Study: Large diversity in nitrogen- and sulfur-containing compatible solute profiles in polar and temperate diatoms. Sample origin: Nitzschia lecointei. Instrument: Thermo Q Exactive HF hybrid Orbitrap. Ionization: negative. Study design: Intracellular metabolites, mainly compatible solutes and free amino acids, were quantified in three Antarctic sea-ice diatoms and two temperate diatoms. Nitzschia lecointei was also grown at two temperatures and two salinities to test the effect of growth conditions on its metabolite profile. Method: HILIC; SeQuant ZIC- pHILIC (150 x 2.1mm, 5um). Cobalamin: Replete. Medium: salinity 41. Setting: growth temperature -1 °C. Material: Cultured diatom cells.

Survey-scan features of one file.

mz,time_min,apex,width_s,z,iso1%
189.078,19.02,3.0e5,11,-,-
72.992,19.02,1.9e5,14,-,-
172.062,19.02,1.8e5,13,-,-
229.062,19.02,1.8e5,35,-,-
108.056,19.02,1.7e5,7,-,-
210.078,19.02,1.4e5,8,-,-
117.018,19.02,1.3e5,13,-,-
110.024,19.02,1.3e5,10,-,-
127.050,19.02,1.1e5,7,-,-
134.035,19.04,7.2e5,10,-,-
92.024,19.04,7.2e5,26,-,-
131.035,19.04,7.0e5,8,-,-
120.056,19.04,6.9e5,9,-,-
148.051,19.04,6.9e5,18,-,-
105.045,19.04,5.6e5,16,-,-
130.040,19.04,5.3e5,20,-,-
171.067,19.04,5.0e5,9,-,-
157.051,19.04,4.9e5,7,-,-
150.066,19.04,4.7e5,18,-,-
133.051,19.04,4.2e5,11,-,-
107.024,19.04,4.0e5,12,-,-
147.067,19.04,3.3e5,6,-,-
90.009,19.04,3.3e5,9,-,-
93.008,19.04,2.9e5,6,-,-
177.078,19.04,2.8e5,7,-,-
133.040,19.04,2.2e5,10,-,-
216.089,19.04,2.2e5,8,-,-
164.046,19.04,2.1e5,7,-,-
140.046,19.04,1.9e5,14,-,-
164.082,19.04,1.8e5,6,-,-
166.062,19.04,1.8e5,6,-,-
150.030,19.04,1.7e5,24,-,-
201.078,19.04,1.7e5,23,-,-
188.058,19.04,1.5e5,8,-,-
112.998,19.04,1.4e5,65,-,-
191.094,19.04,1.4e5,7,-,-
319.049,19.04,9.0e4,10,-,-
136.051,19.05,7.2e5,18,-,-
118.040,19.05,5.5e5,9,-,-
159.067,19.05,4.7e5,6,-,-
175.062,19.05,3.8e5,10,-,-
162.067,19.05,3.2e5,17,-,-
125.035,19.05,2.9e5,13,-,-
173.046,19.05,2.2e5,12,-,-
184.062,19.05,1.0e5,6,-,-
66.009,19.07,6.0e5,22,-,-
95.024,19.07,5.1e5,27,-,-
121.040,19.07,3.8e5,9,-,-
152.046,19.07,2.0e5,23,-,-
96.056,19.07,1.4e5,30,-,-
88.003,19.09,1.6e5,16,-,-
61.002,19.10,5.2e5,14,-,-
214.080,19.10,2.0e5,29,-,-
76.003,19.10,1.5e5,5,-,-
115.003,19.10,1.2e5,13,-,-
99.008,19.10,8.9e4,8,-,-
60.973,19.12,1.8e5,14,-,-
61.005,19.13,2.3e5,24,-,-
166.054,19.13,1.1e5,12,-,-
134.071,19.15,1.4e5,37,-,-
134.981,19.16,1.4e5,22,-,-
94.029,19.18,2.3e5,8,-,-
94.004,19.18,1.9e5,10,-,-
127.050,19.18,1.2e5,14,-,-
115.039,19.18,1.2e5,43,-,-
114.935,19.19,1.3e5,24,-,-
138.030,19.19,1.2e5,19,-,-
183.067,19.21,1.2e5,6,-,-
113.023,19.21,1.0e5,7,-,-
60.957,19.22,2.7e5,12,-,-
227.449,19.22,2.2e5,32,-,-
119.060,19.22,1.1e5,7,-,-
88.003,19.22,1.0e5,10,-,-
118.941,19.24,1.7e5,17,-,-
176.932,19.24,1.0e5,11,-,-
151.051,19.24,9.6e4,6,-,-
585.323,19.25,1.4e5,14,-,-
228.089,19.25,1.1e5,11,-,-
133.984,19.27,1.5e5,17,-,-
157.051,19.28,4.7e5,15,-,-
188.954,19.28,1.8e5,78,-,-
101.035,19.28,1.2e5,19,-,-
159.030,19.28,1.1e5,12,-,-
61.027,19.33,3.2e5,31,-,-
216.089,19.33,2.3e5,15,-,-
160.062,19.33,1.9e5,7,-,-
191.057,19.33,1.7e5,11,-,-
139.050,19.33,1.6e5,12,-,-
100.003,19.33,1.4e5,28,-,-
108.056,19.33,1.4e5,15,-,-
72.992,19.33,1.3e5,11,-,-
146.035,19.35,2.3e5,39,-,-
115.075,19.36,1.2e5,7,-,-
116.024,19.38,1.8e5,27,-,-
120.019,19.38,1.5e5,22,-,-
195.086,19.38,1.1e5,10,-,-
98.955,19.38,1.0e5,12,-,-
61.004,19.39,2.5e5,28,-,-
249.970,19.39,1.4e5,14,-,-
87.019,19.39,1.4e5,11,-,-
